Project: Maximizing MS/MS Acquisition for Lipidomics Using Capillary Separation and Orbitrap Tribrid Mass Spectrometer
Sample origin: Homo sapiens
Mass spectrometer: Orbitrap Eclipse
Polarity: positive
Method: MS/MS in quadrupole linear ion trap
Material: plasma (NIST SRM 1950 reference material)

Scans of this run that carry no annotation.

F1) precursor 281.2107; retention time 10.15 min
peakList:
  57.011: 262
  68.987: 256
  115.122: 267
  117.052: 999
  135.046: 280
  163.024: 636
  164.053: 333
  164.999: 591
  263.170: 243
  266.980: 355

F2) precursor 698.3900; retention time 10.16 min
peakList:
  102.033: 585
  149.066: 286
  167.110: 213
  221.064: 630
  225.063: 751
  239.131: 999
  295.065: 617
  299.078: 619
  369.195: 492
  698.394: 861

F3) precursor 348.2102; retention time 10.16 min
peakList:
  84.008: 67
  99.054: 158
  113.014: 110
  123.030: 100
  169.079: 56
  184.133: 999
  191.122: 50
  204.071: 38
  330.190: 37
  348.208: 273

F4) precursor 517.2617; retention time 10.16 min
peakList:
  84.097: 281
  123.083: 999
  184.144: 284
  202.212: 758
  225.138: 301
  237.114: 296
  239.030: 553
  255.159: 282
  285.021: 338
  485.169: 297

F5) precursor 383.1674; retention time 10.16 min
peakList:
  81.035: 570
  121.054: 565
  123.034: 840
  137.055: 483
  197.154: 399
  202.014: 493
  202.993: 999
  284.740: 466
  347.188: 371
  365.064: 411

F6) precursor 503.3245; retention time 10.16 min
peakList:
  86.120: 521
  120.997: 318
  148.957: 183
  167.162: 108
  202.023: 127
  299.048: 313
  409.139: 324
  437.493: 115
  440.353: 214
  467.321: 999

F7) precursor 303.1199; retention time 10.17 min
peakList:
  81.066: 128
  99.003: 180
  102.098: 152
  121.042: 262
  123.118: 185
  145.081: 118
  202.088: 212
  208.911: 109
  285.146: 208
  303.120: 999

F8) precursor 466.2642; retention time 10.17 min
peakList:
  337.028: 176
  393.104: 999
  449.142: 153

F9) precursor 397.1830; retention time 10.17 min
peakList:
  119.064: 568
  123.074: 999
  133.037: 342
  192.949: 343
  207.095: 337
  209.081: 597
  227.159: 327
  323.126: 813
  361.254: 435
  379.344: 393

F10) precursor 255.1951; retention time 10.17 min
peakList:
  56.963: 272
  83.038: 144
  109.144: 391
  123.092: 158
  135.100: 146
  139.107: 263
  149.115: 229
  151.172: 254
  167.103: 138
  195.184: 999

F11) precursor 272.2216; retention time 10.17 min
peakList:
  57.001: 154
  57.970: 300
  80.966: 103
  109.063: 137
  115.028: 119
  151.133: 101
  195.158: 999
  201.042: 149
  254.092: 329
  255.128: 175

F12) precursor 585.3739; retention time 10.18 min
peakList:
  102.068: 631
  184.150: 632
  202.148: 999
  216.137: 961
  284.192: 886
  302.139: 199
  371.243: 337
  385.053: 306
  385.367: 226
  485.453: 333

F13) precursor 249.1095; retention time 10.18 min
peakList:
  56.969: 797
  95.086: 455
  109.126: 425
  118.136: 399
  133.109: 666
  147.062: 393
  161.063: 999
  175.099: 441
  193.150: 833
  231.191: 642

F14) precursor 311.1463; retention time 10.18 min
peakList:
  56.950: 141
  73.013: 249
  91.048: 198
  109.092: 106
  123.022: 146
  146.974: 140
  221.143: 821
  224.984: 426
  237.028: 101
  239.086: 999

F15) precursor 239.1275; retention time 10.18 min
peakList:
  44.929: 545
  57.080: 674
  89.036: 382
  91.019: 760
  95.112: 338
  105.079: 442
  109.096: 340
  123.081: 423
  193.064: 327
  221.113: 999

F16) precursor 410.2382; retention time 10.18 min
peakList:
  80.964: 172
  97.068: 146
  102.088: 224
  123.027: 472
  143.071: 375
  184.100: 273
  202.098: 564
  216.128: 163
  228.858: 195
  410.236: 999

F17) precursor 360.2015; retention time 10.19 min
peakList:
  99.058: 999
  100.028: 268
  101.061: 193
  102.107: 448
  115.055: 144
  123.102: 339
  142.123: 157
  143.054: 158
  159.045: 343
  163.087: 432

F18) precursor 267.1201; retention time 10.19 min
peakList:
  57.051: 823
  81.088: 657
  84.984: 497
  95.105: 696
  109.029: 727
  123.082: 604
  133.024: 543
  147.105: 441
  149.052: 570
  249.196: 999

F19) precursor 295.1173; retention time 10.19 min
peakList:
  56.950: 232
  73.055: 220
  85.025: 65
  91.076: 254
  123.116: 79
  137.144: 60
  221.119: 131
  225.021: 999
  226.997: 147
  277.215: 113

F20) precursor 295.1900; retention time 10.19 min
peakList:
  56.969: 215
  73.033: 235
  90.982: 238
  95.006: 57
  123.019: 59
  137.104: 58
  221.178: 133
  224.985: 999
  226.976: 152
  277.127: 77

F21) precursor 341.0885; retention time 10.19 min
peakList:
  54.896: 66
  73.033: 404
  91.034: 329
  98.953: 283
  123.166: 115
  133.080: 198
  164.934: 101
  177.105: 999
  323.217: 82
  325.019: 188

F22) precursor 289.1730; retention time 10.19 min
peakList:
  81.063: 522
  85.024: 680
  98.969: 746
  109.121: 624
  121.093: 882
  123.091: 625
  144.983: 535
  148.152: 532
  229.077: 823
  271.120: 999

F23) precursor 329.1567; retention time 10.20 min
peakList:
  99.020: 999
  123.102: 144
  174.963: 99
  183.053: 96
  195.084: 73
  197.085: 95
  222.073: 112
  240.022: 85
  255.130: 195
  269.169: 79

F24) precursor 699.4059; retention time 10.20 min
peakList:
  202.119: 546
  216.088: 570
  221.115: 608
  225.084: 703
  238.965: 999
  240.006: 424
  284.148: 498
  295.123: 462
  296.097: 449
  299.011: 496

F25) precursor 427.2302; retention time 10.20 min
peakList:
  57.014: 98
  71.102: 147
  81.053: 44
  123.097: 50
  139.116: 270
  185.130: 249
  202.075: 40
  203.092: 999
  216.151: 47
  284.725: 39

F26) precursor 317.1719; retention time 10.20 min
peakList:
  85.106: 824
  102.080: 415
  123.091: 489
  145.042: 303
  158.950: 337
  177.002: 266
  201.994: 387
  216.126: 713
  217.146: 999
  299.158: 346

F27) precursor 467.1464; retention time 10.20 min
peakList:
  84.046: 65
  123.026: 95
  181.026: 132
  336.954: 87
  338.001: 118
  393.023: 299
  394.074: 999
  411.108: 304
  414.083: 62
  450.031: 168

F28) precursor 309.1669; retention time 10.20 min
peakList:
  56.911: 159
  58.922: 962
  109.127: 133
  123.054: 999
  145.036: 146
  160.938: 99
  235.144: 117
  249.092: 169
  263.167: 100
  291.231: 233

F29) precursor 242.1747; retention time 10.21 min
peakList:
  56.931: 110
  86.019: 136
  95.043: 164
  126.045: 146
  157.979: 258
  159.955: 159
  168.099: 100
  200.026: 179
  215.992: 190
  242.174: 999

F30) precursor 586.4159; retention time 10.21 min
peakList:
  86.921: 999
  97.070: 254
  115.094: 250
  123.094: 715
  184.064: 405
  202.056: 580
  284.127: 308
  285.271: 298
  386.167: 248
  486.590: 282

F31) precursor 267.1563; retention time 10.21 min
peakList:
  57.053: 999
  81.053: 353
  95.085: 353
  109.084: 482
  121.037: 365
  123.092: 538
  147.041: 317
  149.026: 409
  225.076: 390
  249.076: 576

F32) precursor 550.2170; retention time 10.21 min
peakList:
  221.077: 528
  222.075: 694
  222.958: 754
  227.053: 470
  239.130: 882
  240.077: 797
  241.119: 999
  296.104: 615
  300.969: 486
  372.198: 588

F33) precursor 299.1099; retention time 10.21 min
peakList:
  56.971: 20
  69.022: 23
  117.052: 84
  135.091: 37
  162.998: 46
  164.041: 52
  165.017: 170
  195.150: 23
  281.104: 999

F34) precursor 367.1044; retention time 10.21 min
peakList:
  58.991: 77
  84.955: 36
  123.109: 115
  202.091: 65
  203.048: 999
  226.016: 113
  244.037: 159
  293.184: 55
  326.025: 38
  349.238: 71

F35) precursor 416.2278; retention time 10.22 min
peakList:
  72.940: 79
  84.006: 74
  114.876: 95
  120.105: 684
  123.046: 481
  159.045: 97
  202.085: 709
  216.103: 999
  284.084: 140
  345.923: 89

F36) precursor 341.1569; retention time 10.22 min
peakList:
  73.015: 407
  91.042: 428
  99.113: 551
  123.129: 126
  132.983: 189
  165.000: 84
  177.046: 999
  209.044: 77
  323.298: 90
  325.012: 159

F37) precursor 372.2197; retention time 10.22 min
peakList:
  73.038: 249
  91.087: 239
  101.135: 191
  111.009: 317
  129.030: 344
  147.051: 207
  176.047: 584
  285.995: 348
  356.047: 178
  372.220: 999

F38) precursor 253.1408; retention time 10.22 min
peakList:
  57.062: 648
  98.984: 717
  109.117: 431
  121.116: 414
  123.017: 509
  140.979: 680
  179.061: 486
  182.066: 418
  197.165: 999
  225.117: 665

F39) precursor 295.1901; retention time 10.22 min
peakList:
  57.017: 161
  72.978: 318
  87.023: 101
  91.012: 287
  222.123: 116
  225.111: 468
  226.052: 999
  226.973: 157
  228.074: 179
  253.116: 240

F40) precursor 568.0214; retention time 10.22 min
peakList:
  123.018: 258
  202.177: 336
  284.818: 162
  285.260: 142
  385.199: 94
  406.833: 100
  426.155: 470
  426.934: 128
  485.389: 122
  526.911: 999

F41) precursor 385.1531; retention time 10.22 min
peakList:
  123.068: 520
  167.110: 382
  180.963: 263
  183.079: 231
  223.133: 336
  225.017: 670
  225.995: 298
  227.031: 999
  239.174: 490
  300.988: 301

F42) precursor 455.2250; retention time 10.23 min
peakList:
  102.118: 652
  119.071: 879
  133.005: 690
  184.173: 515
  193.099: 615
  202.094: 702
  231.152: 999
  265.009: 469
  267.022: 597
  437.238: 531

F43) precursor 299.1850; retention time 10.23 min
peakList:
  56.995: 24
  69.012: 21
  117.100: 99
  135.055: 49
  162.987: 55
  164.005: 45
  165.059: 183
  195.196: 31
  281.061: 999

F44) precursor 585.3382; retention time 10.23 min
peakList:
  102.103: 235
  123.099: 189
  184.078: 145
  202.048: 215
  216.138: 255
  284.189: 246
  371.162: 86
  385.174: 113
  485.393: 117
  585.333: 999

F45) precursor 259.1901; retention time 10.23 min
peakList:
  97.054: 608
  101.070: 857
  129.033: 775
  147.029: 614
  158.933: 836
  175.092: 788
  203.041: 723
  213.042: 983
  231.064: 605
  241.137: 999

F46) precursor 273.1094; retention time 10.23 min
peakList:
  56.979: 254
  97.061: 248
  174.989: 425
  186.923: 285
  196.066: 482
  197.111: 302
  199.174: 398
  212.994: 249
  214.979: 285
  255.110: 999

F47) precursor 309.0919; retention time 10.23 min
peakList:
  56.910: 239
  58.965: 999
  123.014: 574
  133.149: 77
  144.964: 134
  165.115: 91
  213.017: 109
  235.158: 80
  249.046: 137
  291.157: 146

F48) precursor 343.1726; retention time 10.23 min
peakList:
  73.034: 390
  84.991: 723
  91.032: 567
  105.045: 433
  123.079: 721
  143.079: 439
  163.046: 999
  202.128: 552
  255.087: 405
  325.174: 485

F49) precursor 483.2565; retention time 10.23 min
peakList:
  58.959: 466
  102.022: 819
  123.030: 999
  184.068: 521
  202.109: 627
  312.976: 346
  383.242: 454
  385.289: 788
  423.223: 417
  465.160: 948

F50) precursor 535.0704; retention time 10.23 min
peakList:
  61.895: 999
  102.141: 273
  123.125: 462
  201.988: 373
  221.046: 261
  225.062: 307
  284.217: 327
  334.927: 322
  439.683: 558
  440.048: 383

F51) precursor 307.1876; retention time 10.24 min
peakList:
  98.916: 560
  109.145: 554
  121.071: 843
  123.044: 695
  133.098: 518
  149.041: 525
  233.139: 599
  249.037: 644
  261.106: 670
  289.104: 999

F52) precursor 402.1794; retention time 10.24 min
peakList:
  99.033: 996
  123.098: 624
  202.047: 538
  221.014: 415
  222.116: 502
  225.082: 649
  226.031: 999
  239.062: 612
  240.020: 688
  296.104: 863

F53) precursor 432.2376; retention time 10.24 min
peakList:
  119.086: 999
  120.109: 246
  123.154: 77
  132.989: 94
  135.056: 384
  136.015: 110
  202.075: 75
  339.187: 120
  414.033: 83
  414.448: 108

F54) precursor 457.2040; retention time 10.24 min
peakList:
  102.073: 463
  123.155: 999
  133.128: 534
  137.044: 403
  179.028: 250
  184.205: 322
  200.056: 283
  202.206: 410
  245.976: 257
  335.244: 587

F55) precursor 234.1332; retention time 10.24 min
peakList:
  55.015: 76
  56.924: 70
  83.061: 67
  101.001: 66
  110.994: 276
  155.016: 319
  173.107: 536
  215.976: 59
  217.064: 452
  234.133: 999

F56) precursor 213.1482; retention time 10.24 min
peakList:
  54.964: 353
  56.984: 419
  69.074: 542
  81.024: 265
  111.104: 245
  121.015: 262
  131.010: 999
  146.974: 287
  149.046: 267
  195.118: 264

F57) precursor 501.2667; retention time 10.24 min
peakList:
  101.999: 473
  123.111: 999
  136.962: 328
  181.142: 278
  184.177: 337
  237.220: 358
  255.056: 555
  269.043: 326
  313.041: 276
  401.344: 271

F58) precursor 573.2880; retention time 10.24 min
peakList:
  83.959: 404
  123.087: 999
  136.975: 407
  181.001: 514
  202.074: 635
  216.190: 507
  284.160: 453
  285.147: 429
  314.122: 427
  421.322: 588

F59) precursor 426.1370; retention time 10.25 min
peakList:
  84.066: 447
  101.018: 594
  102.075: 604
  123.084: 816
  184.222: 456
  202.151: 958
  228.858: 999
  284.858: 770
  302.219: 454
  326.155: 440

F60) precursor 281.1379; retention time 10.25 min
peakList:
  56.964: 267
  73.080: 268
  91.093: 214
  117.152: 999
  135.087: 288
  162.976: 564
  164.045: 422
  164.988: 631
  265.044: 236
  267.076: 313

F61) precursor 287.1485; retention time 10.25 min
peakList:
  69.052: 503
  98.974: 999
  109.090: 440
  111.124: 406
  112.998: 376
  161.064: 361
  201.035: 574
  202.125: 346
  213.066: 375
  269.251: 639

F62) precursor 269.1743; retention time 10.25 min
peakList:
  54.951: 349
  56.980: 132
  81.011: 74
  83.072: 72
  85.044: 58
  95.124: 54
  98.986: 999
  121.122: 69
  164.958: 53
  251.098: 92

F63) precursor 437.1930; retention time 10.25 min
peakList:
  98.992: 255
  101.962: 527
  123.053: 965
  143.066: 339
  184.064: 402
  193.159: 249
  202.090: 999
  216.060: 410
  265.179: 215
  365.901: 250

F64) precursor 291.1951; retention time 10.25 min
peakList:
  56.972: 204
  95.126: 104
  104.997: 234
  109.061: 175
  121.051: 999
  123.023: 192
  197.111: 381
  213.023: 146
  217.123: 127
  273.098: 162

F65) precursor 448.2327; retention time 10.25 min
peakList:
  69.018: 135
  117.081: 131
  119.116: 999
  120.088: 138
  133.083: 609
  134.079: 333
  135.071: 713
  149.032: 196
  151.025: 246
  297.156: 110

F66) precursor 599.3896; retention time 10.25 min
peakList:
  102.065: 463
  123.059: 323
  184.052: 994
  202.053: 199
  216.106: 744
  284.217: 142
  285.130: 142
  298.255: 999
  385.265: 535
  499.273: 343

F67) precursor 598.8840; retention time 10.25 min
peakList:
  102.023: 762
  184.097: 285
  202.009: 999
  245.982: 742
  284.045: 315
  285.069: 494
  335.207: 448
  376.145: 370
  448.276: 301
  476.785: 868

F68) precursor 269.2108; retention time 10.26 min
peakList:
  54.975: 291
  56.972: 160
  69.030: 77
  71.026: 79
  83.077: 79
  95.080: 82
  99.010: 999
  123.068: 85
  165.022: 84
  209.136: 77

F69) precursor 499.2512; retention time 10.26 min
peakList:
  102.139: 194
  123.012: 380
  181.075: 93
  184.236: 142
  202.045: 243
  216.155: 270
  284.191: 150
  285.014: 140
  298.104: 87
  499.250: 999

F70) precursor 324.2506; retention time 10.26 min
peakList:
  58.930: 118
  81.025: 224
  101.092: 108
  115.067: 97
  123.000: 141
  145.028: 188
  202.127: 245
  250.141: 999
  278.212: 75
  306.260: 125

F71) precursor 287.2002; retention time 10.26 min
peakList:
  69.012: 689
  99.011: 999
  111.064: 901
  113.061: 526
  160.983: 410
  201.087: 752
  202.094: 494
  227.125: 418
  268.841: 467
  269.226: 631

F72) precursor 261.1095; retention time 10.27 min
peakList:
  80.949: 556
  83.057: 605
  121.022: 521
  133.065: 582
  149.088: 389
  165.007: 502
  173.121: 418
  187.087: 526
  219.054: 562
  243.163: 999

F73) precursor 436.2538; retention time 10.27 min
peakList:
  81.030: 245
  102.137: 504
  123.057: 950
  143.017: 293
  145.078: 331
  184.053: 308
  202.130: 999
  284.064: 219
  285.118: 346
  335.128: 484

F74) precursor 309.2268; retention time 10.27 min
peakList:
  56.998: 128
  68.964: 71
  73.017: 230
  91.035: 185
  122.981: 112
  146.948: 130
  221.036: 809
  225.046: 365
  227.040: 94
  239.116: 999

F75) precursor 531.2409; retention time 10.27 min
peakList:
  100.093: 266
  102.101: 377
  123.014: 999
  133.094: 301
  137.059: 813
  184.155: 301
  202.103: 386
  325.036: 265
  485.267: 309
  513.186: 397

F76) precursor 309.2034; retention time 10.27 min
peakList:
  56.931: 181
  58.983: 999
  81.082: 85
  95.034: 65
  117.109: 72
  123.022: 515
  145.048: 155
  213.020: 109
  249.235: 117
  291.221: 136

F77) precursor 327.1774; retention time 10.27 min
peakList:
  95.061: 95
  98.978: 999
  121.030: 102
  123.034: 120
  152.940: 143
  162.893: 100
  175.014: 178
  215.095: 84
  232.930: 250
  251.038: 173

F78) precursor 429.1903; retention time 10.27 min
peakList:
  68.948: 86
  81.009: 85
  119.073: 539
  120.098: 279
  123.066: 206
  133.013: 894
  134.054: 529
  159.013: 78
  216.137: 999
  359.993: 128

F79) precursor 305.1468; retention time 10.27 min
peakList:
  69.003: 107
  108.964: 108
  112.981: 124
  123.158: 212
  164.047: 999
  202.189: 152
  245.155: 170
  259.161: 131
  287.096: 181
  305.149: 984

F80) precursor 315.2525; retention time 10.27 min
peakList:
  56.946: 511
  81.006: 436
  91.055: 779
  102.024: 618
  121.070: 644
  123.088: 485
  139.161: 999
  149.064: 833
  203.064: 884
  226.123: 405

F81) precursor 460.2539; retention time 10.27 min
peakList:
  119.144: 309
  123.041: 678
  149.023: 373
  202.065: 277
  216.122: 999
  224.985: 318
  239.088: 340
  240.099: 320
  246.097: 930
  299.892: 287

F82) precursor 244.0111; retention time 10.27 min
peakList:
  54.995: 829
  72.974: 207
  81.067: 195
  83.061: 999
  102.095: 182
  121.115: 140
  159.964: 192
  163.076: 172
  180.136: 367
  226.200: 602

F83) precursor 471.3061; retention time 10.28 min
peakList:
  102.132: 999
  123.090: 502
  132.931: 255
  184.059: 132
  202.003: 138
  209.100: 121
  371.106: 165
  371.425: 225
  424.238: 150
  453.367: 124

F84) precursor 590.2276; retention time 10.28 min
peakList:
  88.026: 156
  123.125: 82
  141.968: 999
  183.980: 44
  202.144: 32
  284.260: 49
  325.679: 32
  449.314: 58
  548.696: 38
  562.260: 32

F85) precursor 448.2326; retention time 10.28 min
peakList:
  57.024: 37
  83.042: 36
  119.129: 48
  120.157: 22
  133.090: 31
  135.083: 40
  260.957: 21
  337.098: 719
  393.075: 999
  414.106: 27

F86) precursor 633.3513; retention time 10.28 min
peakList:
  123.086: 248
  202.204: 325
  216.056: 460
  384.667: 106
  419.177: 227
  426.187: 135
  432.733: 110
  526.263: 209
  533.373: 137
  633.353: 999

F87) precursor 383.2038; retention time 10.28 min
peakList:
  67.002: 294
  121.036: 492
  123.100: 999
  137.160: 451
  179.204: 377
  184.087: 351
  202.133: 313
  203.110: 906
  213.113: 320
  216.021: 392

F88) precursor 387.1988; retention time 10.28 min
peakList:
  90.984: 272
  123.017: 521
  149.026: 322
  223.166: 403
  225.104: 840
  227.010: 999
  238.909: 351
  241.044: 545
  255.091: 271
  301.048: 350

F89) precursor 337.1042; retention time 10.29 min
peakList:
  80.922: 129
  83.094: 999
  123.075: 287
  151.052: 131
  162.927: 198
  171.091: 116
  174.916: 123
  202.222: 104
  227.036: 134
  291.126: 107

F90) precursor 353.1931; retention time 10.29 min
peakList:
  56.993: 293
  81.004: 216
  99.063: 352
  123.101: 658
  164.992: 505
  189.064: 999
  212.907: 250
  221.095: 290
  279.035: 237
  335.276: 238

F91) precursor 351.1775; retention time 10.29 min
peakList:
  84.073: 271
  101.091: 205
  102.067: 978
  123.117: 920
  143.107: 373
  184.135: 510
  193.099: 526
  202.110: 999
  302.177: 272
  334.748: 398

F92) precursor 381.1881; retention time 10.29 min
peakList:
  123.079: 999
  143.070: 306
  177.059: 422
  193.075: 525
  202.127: 331
  209.170: 359
  216.951: 628
  307.109: 632
  321.206: 793
  363.085: 786

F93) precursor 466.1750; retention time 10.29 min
peakList:
  123.052: 22
  337.065: 155
  393.114: 999
  449.180: 183

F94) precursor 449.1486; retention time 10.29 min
peakList:
  56.898: 34
  82.905: 30
  119.087: 38
  120.004: 25
  133.016: 28
  134.080: 21
  135.033: 32
  337.143: 714
  393.090: 999
  414.048: 32

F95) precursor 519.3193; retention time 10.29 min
peakList:
  102.105: 999
  123.062: 254
  136.057: 131
  184.170: 113
  298.866: 141
  299.185: 171
  415.108: 106
  419.350: 314
  456.340: 110
  483.439: 671

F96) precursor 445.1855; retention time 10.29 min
peakList:
  72.970: 226
  91.047: 210
  119.044: 175
  133.045: 298
  149.021: 305
  166.980: 135
  203.091: 433
  204.135: 270
  341.075: 159
  358.990: 999

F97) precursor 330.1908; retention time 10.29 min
peakList:
  57.010: 248
  81.094: 332
  84.037: 205
  84.999: 340
  91.097: 856
  99.051: 346
  114.984: 670
  123.121: 999
  148.990: 575
  202.086: 227

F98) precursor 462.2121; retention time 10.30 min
peakList:
  73.011: 118
  91.023: 125
  119.038: 83
  133.033: 133
  146.984: 69
  149.056: 117
  167.051: 103
  340.990: 182
  359.025: 999
  429.106: 349

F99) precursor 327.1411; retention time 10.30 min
peakList:
  95.086: 118
  99.006: 999
  123.040: 182
  153.049: 144
  163.053: 107
  175.023: 159
  215.029: 97
  232.941: 301
  251.014: 148
  309.174: 111

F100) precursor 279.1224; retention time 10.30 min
peakList:
  56.977: 124
  58.942: 28
  81.079: 29
  87.048: 31
  132.974: 31
  148.985: 999
  219.100: 51
